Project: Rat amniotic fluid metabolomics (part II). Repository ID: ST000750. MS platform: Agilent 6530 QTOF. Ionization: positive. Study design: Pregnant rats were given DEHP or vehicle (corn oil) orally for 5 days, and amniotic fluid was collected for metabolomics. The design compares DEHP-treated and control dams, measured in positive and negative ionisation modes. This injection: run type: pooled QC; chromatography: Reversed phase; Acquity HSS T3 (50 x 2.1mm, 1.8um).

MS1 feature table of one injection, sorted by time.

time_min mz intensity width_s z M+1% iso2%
0.98 200.010 4.4e3 7 2 18 -
0.99 282.121 8.0e3 4 1 20 -
1.00 407.043 2.9e4 4 1 15 -
1.00 423.009 2.8e4 6 1 15 5
1.00 280.139 1.5e4 5 1 15 -
1.00 148.045 1.1e4 7 - - -
1.00 262.128 5.8e3 7 - - -
1.01 175.023 2.9e4 5 1 10 -
1.01 139.002 2.4e4 5 1 7 -
1.01 147.030 2.1e4 5 - - -
1.01 210.061 1.3e4 6 1 11 -
1.01 409.022 1.3e4 5 1 16 -
1.01 193.034 1.1e4 5 - - -
1.01 168.101 1.1e4 5 - - -
1.01 111.007 8.2e3 5 - - -
1.01 437.973 7.5e3 4 - - -
1.01 147.070 6.6e3 3 - - -
1.02 157.014 1.6e4 4 - - -
1.02 122.028 9.4e3 34 - - -
1.02 438.980 7.9e3 4 1 18 25
1.02 637.017 6.5e3 4 - - -
1.03 236.998 1.2e4 10 1 9 -
1.03 429.025 8.3e3 4 1 18 -
1.03 116.104 4.7e3 7 - - -
1.03 189.005 4.1e3 6 2 20 -
1.03 136.507 1.5e4 7 - - -
1.03 113.505 8.0e3 7 - - -
1.03 175.108 7.4e3 5 1 19 -
1.03 127.503 4.4e3 8 - - -
1.04 272.009 4.1e3 8 - - -
1.07 137.046 2.4e4 6 - - -
1.07 318.120 8.0e3 4 - - -
1.07 114.064 4.1e3 10 - - -
1.08 123.053 9.3e3 6 - - -
1.08 159.027 5.7e3 6 - - -
1.13 166.066 1.1e4 7 - - -
1.17 91.019 8.3e3 6 - - -
1.18 152.032 1.8e4 5 - - -
1.18 84.045 9.2e3 5 1 10 -
1.18 191.023 6.2e3 9 - - -
1.18 126.040 4.3e3 5 - - -
1.22 269.161 2.2e4 9 1 16 -
1.22 90.055 4.1e3 5 - - -
1.23 132.069 5.9e3 6 - - -
1.23 154.047 1.8e4 5 - - -
1.23 148.096 1.5e4 16 1 9 -
1.24 147.594 4.3e3 5 - - -
1.25 294.176 7.1e3 7 - - -
1.25 153.040 6.6e3 9 - - -
1.25 224.795 4.1e3 4 - - -
1.28 229.155 3.1e4 30 - - -
1.28 219.139 5.9e3 9 - - -
1.28 140.068 5.1e3 7 - - -
1.28 156.984 4.4e3 5 - - -
1.29 204.063 2.6e4 5 1 12 -
1.29 123.044 8.2e3 6 - - -
1.29 220.037 7.1e3 5 - - -
1.29 119.050 4.8e3 5 - - -
1.30 179.048 4.7e3 44 - - -
1.31 235.116 6.6e3 4 - - -
1.32 221.095 2.9e4 5 1 15 10
1.32 230.158 4.0e3 25 - - -
1.33 113.034 6.1e3 6 - - -
1.33 243.078 4.1e3 5 - - -
1.40 426.246 1.0e4 6 2 44 -
1.41 284.501 3.0e4 5 3 51 -
1.43 69.070 6.1e3 11 - - -
1.46 241.155 5.0e3 23 1 17 -
1.48 154.084 2.5e4 10 - - -
1.48 233.149 1.3e4 7 - - -
1.48 176.064 6.2e3 13 - - -
1.48 405.190 4.9e3 4 1 22 -
1.48 247.054 7.8e3 14 - - -
1.48 432.237 7.3e3 9 1 20 9
1.53 322.188 1.2e4 7 1 20 -
1.53 216.056 5.5e3 5 - - -
1.53 145.034 5.3e3 9 - - -
1.55 203.052 7.5e3 20 - - -
1.56 134.107 2.2e4 11 - - -
1.56 216.054 6.1e3 10 - - -
1.57 301.145 3.9e3 10 - - -
1.62 199.084 2.6e4 5 1 12 8
1.63 129.064 4.5e3 6 - - -
1.64 149.018 4.7e3 4 - - -
1.65 105.528 1.3e4 6 - - -
1.65 174.126 5.6e3 4 - - -
1.66 215.024 1.2e4 8 - - -
1.66 126.038 8.2e3 5 - - -
1.66 150.049 7.8e3 4 2 16 -
1.66 85.015 6.7e3 6 - - -
1.66 130.067 5.8e3 6 - - -
1.66 294.100 5.3e3 8 - - -
1.66 342.841 5.2e3 4 3 48 -
1.66 137.041 5.0e3 6 - - -
1.67 168.063 7.4e3 8 - - -
1.67 203.056 7.1e3 8 - - -
1.68 175.047 1.7e4 12 - - -
1.69 194.118 5.4e3 47 1 18 -
1.70 153.065 2.2e4 14 - - -
1.71 173.078 5.1e3 5 - - -
1.72 154.051 1.4e4 8 - - -
1.74 189.008 1.2e4 11 - - -
1.74 149.019 3.9e3 6 - - -
1.75 203.062 4.0e3 3 - - -
1.76 152.071 9.1e3 10 - - -
1.78 350.086 5.8e3 9 - - -
1.80 274.825 4.9e3 6 3 47 -
1.81 294.153 8.2e3 15 - - -
1.82 298.896 5.0e3 4 2 24 -
1.82 303.148 4.2e3 8 - - -
1.83 269.114 5.4e3 5 1 20 -
1.83 58.066 2.2e4 9 1 5 -
1.83 184.041 1.1e4 7 - - -
1.83 302.178 8.3e3 4 2 34 -
1.83 246.011 6.0e3 8 - - -
1.84 116.055 6.6e3 7 - - -
1.84 522.108 5.7e3 6 1 24 20
1.84 206.024 4.8e3 8 - - -
1.84 73.012 4.4e3 8 - - -
1.85 145.033 1.8e4 9 1 10 -
1.88 203.053 4.5e3 35 - - -
1.90 182.079 4.6e3 5 - - -
1.91 294.101 3.9e3 34 - - -
1.95 179.050 4.6e3 16 - - -
1.96 262.165 6.7e3 6 1 12 -
2.02 233.127 2.9e4 6 2 27 -
2.02 465.246 5.0e3 6 1 26 -
2.02 224.615 4.2e3 8 - - -
2.03 203.139 2.3e4 7 - - -
2.06 189.123 1.4e4 10 1 12 -
2.07 110.010 3.9e3 47 - - -
2.08 244.140 7.3e3 6 1 16 -
2.09 215.139 1.1e4 6 1 13 -
2.09 206.637 9.6e3 7 2 27 -
2.09 227.122 4.2e3 3 - - -
2.12 176.074 2.3e4 8 - - -
2.15 167.054 5.0e3 12 - - -
2.16 192.066 1.7e4 9 1 19 4
2.18 188.067 4.6e3 8 - - -
2.20 343.169 9.7e3 4 3 50 -
2.22 152.071 1.7e4 5 - - -
2.22 350.085 1.1e4 4 1 18 5
2.22 183.529 4.1e3 5 - - -
2.23 173.078 2.8e4 11 1 8 -
2.23 247.129 1.5e4 13 1 16 -
2.25 367.150 5.9e3 7 1 22 -
2.27 182.985 4.5e3 46 - - -
2.27 126.983 4.5e3 17 - - -
2.33 141.959 1.8e4 46 - - -
2.33 346.158 6.3e3 5 3 52 -
2.33 158.003 5.4e3 45 - - -
2.33 167.014 5.2e3 43 - - -
2.34 279.101 6.9e3 4 1 14 11
2.35 84.960 2.3e4 45 - - -
2.45 247.094 2.4e4 5 1 13 3
2.46 103.022 7.9e3 7 1 13 -
2.46 214.084 7.8e3 6 2 28 -
2.47 250.002 6.5e3 5 - - -
2.47 449.183 4.3e3 6 1 23 -
2.47 427.199 4.1e3 6 1 35 -
2.48 149.026 3.0e4 7 1 12 -
2.48 131.016 2.0e4 8 1 13 -
2.48 534.165 6.1e3 6 1 38 -
2.48 250.004 7.2e3 7 - - -
2.50 342.122 1.1e4 6 1 24 5
2.58 158.001 5.7e3 4 - - -
2.59 132.101 4.6e3 54 - - -
2.62 100.076 2.4e4 4 1 6 -
2.62 184.029 5.7e3 4 - - -
2.62 143.066 4.4e3 6 - - -
2.62 223.088 4.2e3 6 - - -
2.63 221.121 2.4e4 3 - - -
2.63 199.144 1.1e4 3 1 14 -
2.63 305.087 5.0e3 4 1 15 -
2.72 233.619 3.0e4 7 2 30 -
2.77 168.063 1.2e4 7 - - -
2.77 157.084 8.5e3 7 - - -
2.78 232.155 2.9e4 16 1 14 -
2.78 290.171 7.6e3 7 3 42 -
2.78 311.125 4.2e3 5 1 21 -
2.79 141.959 1.8e4 157 - - -
2.80 169.096 6.5e3 8 - - -
2.80 158.003 6.0e3 156 - - -
2.83 194.118 4.2e3 156 - - -
2.88 300.672 1.0e4 4 2 38 -
2.88 203.139 5.4e3 9 - - -
2.99 253.980 5.1e3 5 1 14 -
3.00 172.072 1.4e4 5 - - -
3.02 423.720 9.6e3 4 2 42 -
3.05 116.027 6.9e3 7 - - -
3.05 325.116 5.4e3 6 1 22 -
3.05 95.514 4.0e3 5 - - -
3.08 171.063 5.0e3 6 - - -
3.10 182.985 5.0e3 156 - - -
3.15 146.117 4.9e3 6 - - -
3.18 284.822 7.6e3 4 3 38 -
3.24 166.085 6.0e3 7 - - -
3.28 220.119 4.1e3 10 - - -
3.30 292.991 5.4e3 6 1 12 11
3.39 59.050 3.9e3 5 - - -
3.40 219.054 6.8e3 5 1 11 -
3.41 203.027 1.2e4 4 - - -
3.42 303.449 7.4e3 5 3 53 -
3.43 280.130 5.3e3 8 1 17 -
3.43 100.112 4.6e3 6 1 10 -
3.44 146.117 1.6e4 5 1 10 -
3.44 110.009 5.8e3 57 - - -
3.44 130.527 5.1e3 7 - - -
3.45 151.040 5.2e3 8 - - -
3.45 261.013 4.1e3 4 - - -
3.45 629.268 3.9e3 6 1 34 -
3.46 169.042 4.4e3 4 - - -
3.46 343.099 4.4e3 5 - - -
3.47 163.035 4.2e3 8 1 16 -
3.47 169.046 4.0e3 7 - - -
3.48 355.701 1.8e4 4 2 39 -
3.48 61.008 1.7e4 9 - - -
3.48 407.185 4.3e3 4 2 44 -
3.49 198.045 5.1e3 9 - - -
3.54 217.105 1.4e4 8 1 12 -
3.55 573.299 1.6e4 5 1 29 6
3.55 617.263 4.4e3 5 1 30 -
3.55 133.079 4.3e3 7 - - -
3.56 144.080 6.2e3 7 - - -
3.57 159.092 1.7e4 7 - - -
3.57 146.060 1.4e4 7 - - -
3.57 413.178 9.8e3 5 1 26 -
3.57 653.219 5.8e3 5 1 52 56
3.57 447.136 4.0e3 6 - - -
3.58 132.083 1.1e4 6 - - -
3.58 289.050 8.9e3 7 - - -
3.58 243.053 8.4e3 8 1 17 -
3.58 431.169 7.1e3 7 1 35 74
3.58 161.086 6.1e3 7 - - -
3.58 147.059 6.0e3 7 1 14 -
3.58 130.065 5.6e3 7 - - -
3.58 651.223 4.4e3 6 1 58 -
3.64 334.113 4.1e3 4 1 22 -
3.64 393.230 5.6e3 5 2 49 -
3.70 264.629 1.7e4 6 2 32 -
3.70 317.693 5.1e3 4 2 41 -
3.71 139.073 7.6e3 5 - - -
3.75 215.096 1.1e4 4 - - -
3.76 107.542 5.3e3 5 - - -
3.77 219.055 1.5e4 6 1 9 -
3.77 59.050 9.2e3 6 - - -
3.81 343.713 5.3e3 5 2 33 -
3.86 242.102 1.1e4 4 1 16 -
3.86 219.091 6.5e3 5 - - -
3.88 352.181 5.1e3 4 2 40 -
3.89 185.129 2.5e4 6 1 12 -
3.89 276.136 3.9e3 5 - - -
4.04 255.146 1.1e4 4 3 46 -
4.04 288.204 4.6e3 4 - - -
4.04 233.625 4.3e3 4 2 23 -
4.04 175.119 4.5e3 5 - - -
4.05 244.155 4.2e3 6 1 18 -
4.06 181.084 4.0e3 5 - - -
4.09 188.071 4.9e3 6 - - -
4.09 269.127 2.0e4 7 1 18 -
4.10 205.082 1.1e4 8 - - -
4.14 195.114 8.5e3 6 1 16 -
4.18 627.320 8.4e3 6 1 34 10
4.18 314.164 4.5e3 6 2 32 -
4.21 253.143 1.7e4 4 2 26 -
4.21 365.691 1.1e4 7 2 43 -
4.21 203.055 4.6e3 6 - - -
4.22 320.855 2.8e4 5 3 58 -
4.22 480.777 7.0e3 4 2 47 -
4.23 360.506 4.2e3 5 3 61 -
4.24 114.092 9.6e3 5 - - -
4.25 136.073 1.1e4 5 - - -
4.25 387.700 5.3e3 4 2 43 -
4.26 258.803 7.6e3 5 3 53 -
4.29 261.145 1.5e4 10 1 16 -
4.29 215.022 8.3e3 10 - - -
4.29 211.057 5.5e3 5 - - -
4.30 210.044 2.3e4 9 - - -
4.30 251.071 8.3e3 10 - - -
4.32 175.034 7.4e3 10 - - -
4.32 219.054 6.2e3 4 - - -
4.33 135.102 2.4e4 5 1 10 -
4.33 89.060 6.1e3 5 1 6 -
4.34 73.065 9.4e3 4 - - -
4.37 147.057 1.2e4 5 1 13 -
4.39 181.072 2.0e4 5 1 12 -
4.40 203.054 1.5e4 5 1 10 -
4.41 225.104 4.9e3 4 - - -
4.43 416.863 8.4e3 6 3 70 -
4.45 249.158 1.7e4 4 1 16 -
4.45 198.045 6.0e3 5 - - -
4.45 227.175 5.9e3 4 1 18 -
4.46 231.171 1.2e4 6 1 14 -
4.52 167.014 9.3e3 125 - - -
4.64 205.793 5.3e3 5 3 40 -
4.64 742.289 4.3e3 6 1 38 11
4.69 251.071 1.0e4 8 - - -
4.69 215.023 9.1e3 8 - - -
4.69 175.034 8.3e3 7 - - -
4.69 319.843 4.7e3 5 3 52 -
4.70 210.045 2.5e4 8 - - -
4.72 275.111 4.6e3 5 - - -
4.78 105.034 2.0e4 7 1 7 -
4.78 345.850 8.0e3 4 3 68 -
4.78 269.143 7.7e3 4 2 26 -
4.78 155.014 6.8e3 7 - - -
4.78 545.757 5.8e3 4 2 54 -
4.78 325.685 5.4e3 4 2 45 -
4.78 403.205 4.6e3 4 1 23 -
4.79 537.774 1.9e4 5 2 59 -
4.79 548.765 7.4e3 6 2 55 -
4.79 273.383 6.1e3 6 2 24 -
4.79 150.027 5.1e3 9 - - -
4.81 167.031 2.0e4 8 - - -
4.81 123.508 7.4e3 10 - - -
4.82 204.982 6.5e3 10 1 12 -
4.83 189.016 2.5e4 10 - - -
4.83 114.503 1.9e4 10 - - -
4.83 261.132 1.4e4 6 1 12 -
4.83 246.008 8.7e3 10 1 15 -
4.83 93.989 5.6e3 8 - - -
4.83 232.150 3.9e3 4 3 51 -
4.86 183.099 6.8e3 9 - - -
4.89 284.140 2.0e4 4 2 32 -
4.90 275.497 2.7e4 4 3 49 -
4.90 412.741 6.6e3 4 2 51 -
4.91 228.064 1.9e4 5 - - -
4.92 229.064 4.9e3 5 - - -
4.94 339.201 1.1e4 4 3 67 -
4.94 286.852 7.0e3 4 3 51 -
4.94 292.148 2.0e4 4 2 36 -
4.95 265.799 6.3e3 5 3 44 -
4.98 402.727 8.9e3 5 2 43 -
5.01 277.134 4.4e3 5 - - -
5.03 295.130 1.1e4 9 1 17 -
5.04 126.984 7.0e3 158 - - -
5.07 172.977 1.2e4 97 - - -
5.13 167.014 9.9e3 17 - - -
5.14 192.106 4.1e3 5 - - -
5.22 263.127 3.0e4 3 - - -
5.24 351.863 5.7e3 4 3 49 -
5.24 288.212 2.6e4 4 1 15 2
5.24 488.327 2.1e4 4 1 23 5
5.24 201.134 1.6e4 4 1 13 -
5.24 173.138 1.2e4 4 1 8 -
5.24 263.647 4.9e3 4 - - -
5.24 289.213 4.2e3 4 1 15 -
5.27 443.260 3.9e3 8 2 44 -
5.29 93.055 8.0e3 6 1 9 -
5.29 273.076 5.8e3 6 - - -
5.31 138.063 1.4e4 5 - - -
5.31 120.054 1.2e4 6 - - -
5.32 206.058 2.1e4 6 1 11 6
5.35 232.995 7.4e3 6 - - -
5.36 268.005 2.4e4 5 1 11 7
5.36 309.031 5.0e3 6 1 18 -
5.39 182.992 4.5e3 8 - - -
5.44 402.715 4.4e3 5 - - -
5.44 170.027 4.6e3 9 - - -
5.44 402.463 4.5e3 5 2 46 -
5.46 351.858 1.1e4 4 3 65 -
5.49 291.150 2.9e4 5 1 17 -
5.49 265.159 1.2e4 5 1 17 4
5.56 313.172 8.2e3 4 2 33 -
5.57 289.480 1.1e4 4 3 48 -
5.57 231.123 4.7e3 5 1 12 -
5.59 197.130 2.5e4 4 1 11 -
5.60 332.688 4.3e3 4 2 26 -
5.61 443.246 7.0e3 5 3 76 -
5.62 379.713 4.3e3 5 2 47 -
5.69 473.291 5.7e3 4 2 53 -
5.70 315.864 2.2e4 4 3 53 -
5.71 312.142 9.0e3 4 3 41 -
5.72 378.225 5.2e3 5 2 52 -
5.74 351.685 1.1e4 6 2 41 -
5.75 336.707 2.6e4 4 2 35 -
5.75 280.184 4.6e3 5 2 26 -
5.77 235.181 6.6e3 6 1 21 -
5.79 483.939 4.4e3 4 3 83 -
5.79 363.207 4.1e3 4 2 41 -
5.82 387.200 8.1e3 5 2 49 -
5.87 560.743 1.6e4 5 2 60 -
5.87 137.535 5.3e3 5 - - -
5.88 158.047 6.6e3 6 2 15 -
5.88 279.041 6.1e3 5 - - -
5.89 601.332 5.3e3 4 1 30 -
5.90 319.138 6.6e3 9 - - -
5.91 644.334 5.4e3 5 2 72 -
5.92 644.337 5.4e3 5 2 72 -
6.00 305.158 2.0e4 5 1 13 3
6.02 158.008 5.6e3 889 - - -
6.02 129.982 4.1e3 5 - - -
6.06 375.453 2.9e4 5 2 38 -
6.06 375.703 2.4e4 4 - - -
6.06 376.204 4.4e3 4 - - -
6.06 385.190 4.0e3 5 - - -
6.07 336.163 8.9e3 4 2 42 -
6.07 384.939 5.3e3 4 2 44 -
6.09 245.187 8.4e3 5 - - -
6.11 135.045 6.2e3 5 - - -
